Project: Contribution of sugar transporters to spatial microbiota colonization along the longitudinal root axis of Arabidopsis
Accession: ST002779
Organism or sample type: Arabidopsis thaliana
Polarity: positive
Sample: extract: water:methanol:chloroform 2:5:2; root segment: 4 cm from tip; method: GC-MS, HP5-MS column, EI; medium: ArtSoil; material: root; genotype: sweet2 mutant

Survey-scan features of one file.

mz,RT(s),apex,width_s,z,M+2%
215.0,841,1.6e3,2,-,-
141.0,841,1.2e3,2,-,-
146.0,844,2.9e3,2,-,-
242.2,845,2.2e3,2,-,-
116.0,845,1.9e3,4,-,-
256.1,845,1.8e3,2,-,-
160.1,845,8.4e3,2,1,8
129.0,845,6.0e3,2,-,-
97.0,845,1.6e3,20,-,-
144.0,845,1.5e3,2,-,-
201.1,845,1.5e3,2,-,-
132.0,845,8.0e3,2,-,-
145.0,845,4.5e3,2,-,-
262.1,845,2.1e3,2,-,-
95.0,845,1.5e3,3,-,-
300.2,845,1.3e3,2,-,-
241.1,845,1.2e3,2,-,-
142.0,845,1.2e3,3,-,-
154.1,845,1.2e3,2,-,-
346.2,845,3.3e3,2,1,-
257.2,845,1.8e3,2,-,-
98.0,845,1.5e3,3,-,-
81.0,845,1.3e3,4,-,-
217.1,846,6.6e3,2,-,-
218.0,846,2.0e3,3,-,-
178.0,846,1.4e3,3,-,-
224.1,846,7.4e3,2,1,-
194.1,846,2.8e3,2,-,-
189.0,846,1.4e3,4,-,-
118.0,846,9.3e3,3,-,-
209.1,846,7.8e3,2,1,-
119.0,846,2.3e3,4,-,-
193.0,846,2.0e3,2,-,-
111.0,846,1.2e3,3,-,-
179.0,847,2.3e3,3,-,-
219.0,847,1.5e3,3,-,-
292.1,847,2.9e3,2,-,-
333.1,847,3.0e3,2,-,-
99.1,851,1.6e3,2,-,-
316.0,852,1.6e3,1,-,-
174.0,852,1.4e3,2,-,-
146.1,856,3.0e3,2,-,-
113.0,856,1.7e3,4,-,-
103.0,857,6.8e3,3,1,-
100.0,857,3.0e3,3,-,-
205.0,857,2.7e3,3,-,-
83.0,857,1.5e3,5,-,-
233.0,857,1.2e3,2,-,-
133.0,857,9.4e3,3,-,-
117.0,857,7.7e3,3,-,-
231.0,857,7.2e3,2,-,-
247.1,857,4.0e3,2,-,-
116.0,857,3.8e3,3,-,-
204.0,857,3.0e3,3,-,-
172.0,857,2.7e3,2,-,-
232.0,857,2.2e3,2,-,-
156.0,857,2.2e3,2,-,-
264.1,857,2.2e3,2,-,-
119.0,857,2.0e3,4,-,-
214.0,857,1.6e3,2,-,-
272.0,857,1.4e3,2,-,-
258.9,857,1.3e3,1,-,-
99.0,857,1.2e3,4,-,-
290.1,857,9.9e3,2,1,18
246.1,857,9.7e3,2,-,-
143.0,857,5.6e3,2,1,24
217.1,857,4.8e3,5,-,-
176.0,857,3.8e3,2,1,-
189.0,857,3.6e3,2,-,-
72.1,857,3.3e3,3,-,-
218.1,857,2.5e3,3,-,-
230.0,857,1.9e3,2,-,-
288.0,857,1.9e3,2,-,-
258.0,857,1.8e3,2,-,-
163.0,857,1.8e3,2,-,-
216.0,857,1.6e3,2,-,-
190.1,857,1.4e3,2,-,-
101.9,857,1.3e3,3,-,-
248.0,857,1.3e3,2,-,-
200.0,857,1.3e3,2,-,-
142.0,857,1.2e3,3,-,-
89.0,857,6.0e3,2,-,-
101.0,857,3.5e3,3,-,-
244.1,857,1.9e3,2,-,-
219.0,857,1.8e3,7,-,-
188.0,857,1.5e3,2,-,-
228.0,857,1.2e3,3,-,-
215.0,857,1.2e3,2,-,-
257.0,858,1.8e3,3,-,-
128.0,858,1.5e3,3,-,-
332.0,858,1.2e3,2,-,-
256.0,858,1.2e3,3,-,-
243.0,859,1.4e3,4,-,-
211.0,859,3.5e3,2,1,17
275.0,859,1.4e3,1,-,-
226.9,860,1.4e3,2,-,-
219.1,860,1.3e3,2,-,-
279.1,862,1.4e3,2,-,-
264.1,862,6.9e3,2,1,13
249.0,862,1.3e3,3,-,-
192.0,862,1.2e3,2,-,-
222.0,863,1.9e3,2,-,-
221.1,863,6.8e3,2,-,-
281.0,863,4.0e3,2,1,21
295.1,863,2.5e3,2,-,-
242.0,863,2.3e3,2,-,-
223.0,863,1.3e3,2,-,-
369.0,863,1.2e3,2,-,-
335.1,864,1.7e3,2,-,-
204.0,864,2.4e3,2,-,-
327.0,866,1.9e3,2,1,30
405.0,866,1.5e3,2,-,-
228.1,866,3.5e3,2,-,-
156.0,866,1.5e3,2,-,-
213.0,867,2.0e3,2,-,-
85.1,869,3.7e3,3,-,-
99.0,869,1.9e3,3,-,-
179.0,869,1.7e3,2,-,-
71.1,869,5.4e3,2,-,-
113.0,869,1.9e3,4,-,-
156.0,870,1.2e3,3,-,-
157.0,870,9.4e3,2,1,-
316.1,870,7.2e3,2,1,15
245.1,870,3.6e3,2,-,-
246.0,870,1.7e3,2,-,-
176.0,870,1.2e3,3,-,-
143.0,871,2.2e3,4,-,-
231.0,871,1.8e3,4,-,-
288.0,871,1.2e3,2,-,-
204.1,871,4.0e3,2,-,-
277.1,872,5.5e3,2,-,-
189.0,872,4.3e3,3,-,-
278.1,872,2.0e3,2,-,-
291.1,872,1.4e3,2,-,-
202.0,872,1.3e3,2,-,-
364.2,872,3.2e3,2,1,-
89.0,872,2.5e3,4,-,-
172.0,872,2.1e3,3,-,-
263.1,872,1.7e3,2,-,-
201.0,872,1.7e3,3,-,-
291.0,872,1.3e3,3,-,-
242.0,872,1.3e3,2,-,-
190.0,872,1.6e3,2,-,-
335.1,872,2.3e3,2,-,-
247.1,875,5.0e3,2,1,-
221.0,875,2.2e3,4,-,-
306.1,875,1.7e3,2,-,-
163.0,875,1.2e3,3,-,-
275.1,875,7.7e3,2,1,-
292.1,875,6.9e3,2,1,12
219.1,875,6.7e3,2,-,-
129.0,875,5.0e3,3,-,-
319.1,875,3.1e3,2,-,-
365.1,875,2.6e3,2,1,16
359.1,875,1.4e3,3,1,-
435.1,875,1.3e3,2,-,-
320.0,875,1.2e3,2,-,-
157.0,875,5.0e3,2,-,-
305.1,875,4.5e3,2,-,-
220.0,875,2.9e3,2,-,-
229.0,875,2.8e3,2,-,-
335.1,875,1.9e3,3,-,-
301.1,875,1.3e3,2,-,-
261.1,876,7.7e3,2,-,-
130.0,876,5.6e3,2,-,-
191.0,876,4.1e3,4,-,-
72.0,876,3.9e3,4,-,-
190.0,876,3.6e3,2,-,-
132.0,876,3.4e3,2,-,-
101.0,876,3.1e3,3,-,-
99.0,876,2.9e3,2,-,-
89.0,876,2.8e3,4,-,-
159.0,876,2.2e3,2,-,-
158.0,876,2.0e3,2,-,-
102.0,876,1.8e3,2,-,-
246.0,876,1.8e3,2,-,-
215.0,876,1.5e3,2,-,-
242.1,876,1.4e3,2,-,-
197.0,876,1.3e3,2,-,-
318.1,876,1.2e3,2,-,-
230.1,876,1.2e3,3,-,-
201.1,876,7.8e3,2,-,-
171.0,876,7.6e3,2,-,-
146.1,876,7.0e3,2,-,-
357.1,876,5.3e3,2,-,-
173.0,876,5.1e3,2,-,-
245.1,876,4.5e3,2,-,-
172.1,876,3.9e3,2,-,-
356.1,876,3.6e3,2,-,-
262.1,876,3.5e3,3,-,-
330.2,876,3.5e3,2,-,-
334.0,876,3.4e3,2,-,-
174.0,876,3.2e3,2,-,-
202.0,876,3.0e3,2,-,-
258.1,876,3.0e3,2,-,-
116.0,876,2.9e3,3,-,-
143.0,876,2.7e3,4,-,-
317.1,876,2.6e3,2,-,-
259.1,876,2.6e3,1,-,-
358.1,876,2.1e3,1,-,-
303.1,876,2.1e3,2,1,-
86.0,876,1.7e3,2,-,-
231.0,876,1.6e3,2,-,-
156.0,876,1.1e3,2,-,-
316.1,876,5.8e3,2,-,-
263.1,876,1.9e3,3,-,-
203.0,876,1.7e3,2,-,-
186.0,876,1.4e3,2,-,-
315.0,876,1.2e3,2,-,-
288.0,876,1.2e3,2,-,-
84.0,876,2.3e3,3,-,-
277.1,877,4.2e3,3,1,-
114.0,877,1.4e3,3,-,-
364.2,877,2.9e3,2,-,-
403.1,878,1.4e3,2,-,-
430.1,878,1.4e3,2,-,-
518.3,878,6.0e3,2,1,-
428.2,878,4.1e3,2,1,-
520.2,878,2.0e3,2,1,-
160.0,879,1.3e3,2,-,-
503.2,879,1.2e3,2,-,-
379.2,881,1.5e3,2,1,-
295.0,882,2.2e3,2,1,17
169.0,885,3.5e3,2,-,-
111.9,885,1.6e3,3,-,-
98.0,885,1.5e3,3,-,-
271.9,885,1.3e3,2,-,-
335.1,885,1.2e3,2,-,-
344.1,885,6.8e3,2,-,-
115.0,885,6.1e3,2,-,-
245.1,885,6.0e3,2,-,-
247.1,885,5.0e3,2,-,-
209.0,885,3.3e3,2,-,-
260.1,885,3.1e3,2,-,-
304.1,885,3.1e3,2,-,-
187.0,885,2.9e3,2,-,-
67.0,885,2.5e3,4,-,-
97.0,885,2.4e3,3,-,-
168.0,885,2.3e3,2,-,-
111.0,885,2.2e3,2,-,-
261.0,885,2.1e3,2,-,-
196.0,885,2.0e3,2,-,-
155.0,885,1.9e3,2,-,-
316.1,885,1.8e3,2,-,-
433.1,885,1.5e3,2,-,-
393.1,885,1.4e3,2,-,-
140.0,885,1.4e3,2,-,-
376.2,885,9.8e3,2,1,16
114.0,885,8.7e3,2,-,-
343.1,885,8.3e3,2,-,-
210.1,885,8.2e3,2,1,15
145.0,885,7.9e3,2,-,-
102.0,885,7.9e3,2,-,-
172.1,885,7.6e3,2,-,-
202.1,885,7.6e3,2,-,-
215.1,885,7.0e3,2,-,-
116.0,885,6.6e3,2,-,-
128.0,885,5.7e3,2,-,-
279.1,885,5.5e3,2,1,-
132.0,885,5.3e3,2,-,-
302.1,885,5.3e3,2,-,-
265.1,885,4.9e3,2,-,-
333.1,885,4.9e3,2,-,-
268.1,885,4.9e3,2,-,-
345.2,885,4.3e3,2,-,-
331.1,885,4.1e3,2,-,-
358.2,885,4.0e3,2,-,-
113.0,885,3.7e3,2,-,-
87.0,885,3.6e3,3,-,-
106.0,885,3.5e3,3,-,-
330.1,885,3.5e3,2,-,-
82.0,885,3.5e3,2,-,-
188.1,885,3.4e3,3,-,-
99.0,885,3.2e3,2,-,-
259.1,885,3.1e3,2,-,-
242.0,885,3.1e3,2,-,-
70.0,885,3.0e3,3,-,-
88.0,885,2.9e3,2,-,-
240.0,885,2.8e3,2,-,-
84.0,885,2.8e3,3,-,-
86.0,885,2.8e3,2,-,-
334.1,885,2.7e3,2,-,-
214.0,885,2.6e3,2,-,-
141.0,885,2.5e3,2,-,-
336.1,885,2.5e3,2,1,19
200.0,885,2.5e3,2,-,-
170.0,885,2.4e3,2,-,-
223.0,885,2.4e3,2,1,-
432.2,885,2.1e3,2,-,-
346.1,885,2.0e3,2,-,-
257.0,885,1.9e3,2,-,-
359.1,885,1.9e3,2,-,-
271.0,885,1.9e3,2,-,-
286.0,885,1.8e3,2,1,-
110.0,885,1.8e3,2,-,-
241.1,885,1.8e3,2,-,-
449.2,885,1.6e3,2,-,-
171.0,885,1.6e3,3,-,-
185.0,885,1.6e3,2,-,-
266.0,885,1.5e3,2,-,-
68.0,885,1.5e3,2,-,-
81.0,885,1.5e3,3,-,-
181.9,885,1.5e3,1,-,-
379.1,885,1.3e3,2,1,-
347.1,885,1.2e3,2,-,-
315.1,885,1.2e3,2,-,-
480.2,885,1.2e3,2,1,-
350.1,885,1.2e3,2,-,-
278.1,885,1.0e4,2,-,-
175.0,885,9.3e3,2,1,-
173.0,885,8.6e3,2,-,-
83.1,885,7.9e3,2,-,-
186.1,885,7.3e3,2,-,-
366.1,885,6.8e3,2,1,12
243.1,885,6.6e3,2,-,-
142.0,885,6.6e3,2,-,-
332.1,885,6.5e3,2,-,-
464.2,885,6.4e3,2,1,-
466.2,885,6.3e3,2,1,19
256.1,885,5.3e3,2,-,-
222.1,885,4.6e3,2,-,-
270.1,885,4.5e3,2,-,-
228.1,885,4.1e3,2,-,-
390.2,885,3.4e3,2,1,29
144.0,885,3.1e3,2,-,-
317.1,885,2.9e3,2,-,-
85.0,885,2.7e3,8,-,-
448.2,885,2.7e3,2,-,-
248.1,885,2.4e3,2,-,-
151.0,885,2.4e3,2,-,-
61.0,885,2.3e3,3,-,-
389.1,885,2.1e3,2,-,-
303.1,885,2.1e3,2,-,-
254.0,885,1.9e3,2,-,-
198.0,885,1.8e3,2,-,-
180.0,885,1.6e3,2,-,-
360.1,885,1.5e3,2,1,-
152.0,885,1.3e3,2,-,-
227.0,885,1.3e3,2,-,-
420.1,885,1.2e3,2,-,-
328.1,885,1.2e3,2,-,-
554.3,885,2.2e3,2,1,-
290.1,885,2.2e3,2,-,-
342.1,885,2.1e3,2,-,-
154.0,885,1.4e3,2,-,-
434.2,885,1.4e3,2,-,-
317.2,888,4.8e3,2,-,-
174.1,888,7.6e3,2,-,-
156.1,888,4.5e3,2,-,-
318.2,888,1.7e3,2,-,-
200.0,888,1.1e3,2,-,-
313.2,888,1.3e3,2,1,-
273.0,889,1.6e3,2,-,-
303.1,889,2.3e3,2,-,-
406.1,890,1.2e3,1,-,-
299.2,892,5.2e3,2,-,-
145.0,893,1.6e3,4,-,-
291.1,894,5.3e3,2,-,-
305.1,894,5.0e3,2,-,-
221.0,894,3.1e3,3,1,24
293.1,894,2.5e3,2,-,-
234.1,894,2.4e3,2,-,-
268.1,894,2.4e3,2,-,-
186.0,894,2.3e3,2,-,-
102.0,894,1.8e3,3,-,-
244.0,894,1.7e3,2,-,-
83.0,894,1.7e3,3,-,-
279.0,894,1.3e3,2,-,-
89.0,894,7.1e3,2,1,-
191.0,894,6.7e3,2,1,17
307.1,894,6.6e3,2,1,18
277.1,894,5.6e3,2,-,-
219.1,894,4.7e3,2,-,-
230.1,894,4.2e3,2,-,-
235.1,894,4.2e3,2,1,16
100.0,894,3.5e3,3,-,-
190.0,894,3.3e3,2,-,-
214.0,894,2.8e3,2,-,-
177.0,894,2.6e3,2,-,-
278.1,894,2.0e3,2,-,-
243.0,894,1.6e3,4,-,-
245.0,894,1.6e3,2,-,-
116.0,894,1.5e3,3,-,-
169.0,894,1.4e3,2,-,-
173.0,894,1.4e3,2,-,-
242.0,894,1.3e3,2,-,-
174.0,894,1.3e3,2,-,-
262.0,894,1.2e3,1,-,-
273.1,894,1.2e3,2,-,-
233.1,895,6.6e3,2,-,-
201.1,895,6.2e3,2,-,-
101.0,895,3.2e3,2,-,-
163.0,895,3.0e3,2,-,-
231.1,895,3.0e3,2,-,-
143.0,895,3.0e3,2,-,-
203.0,895,2.6e3,3,-,-
175.0,895,2.3e3,3,-,-
306.1,895,2.3e3,2,-,-
274.0,895,2.1e3,2,-,-
172.0,895,2.1e3,2,-,-
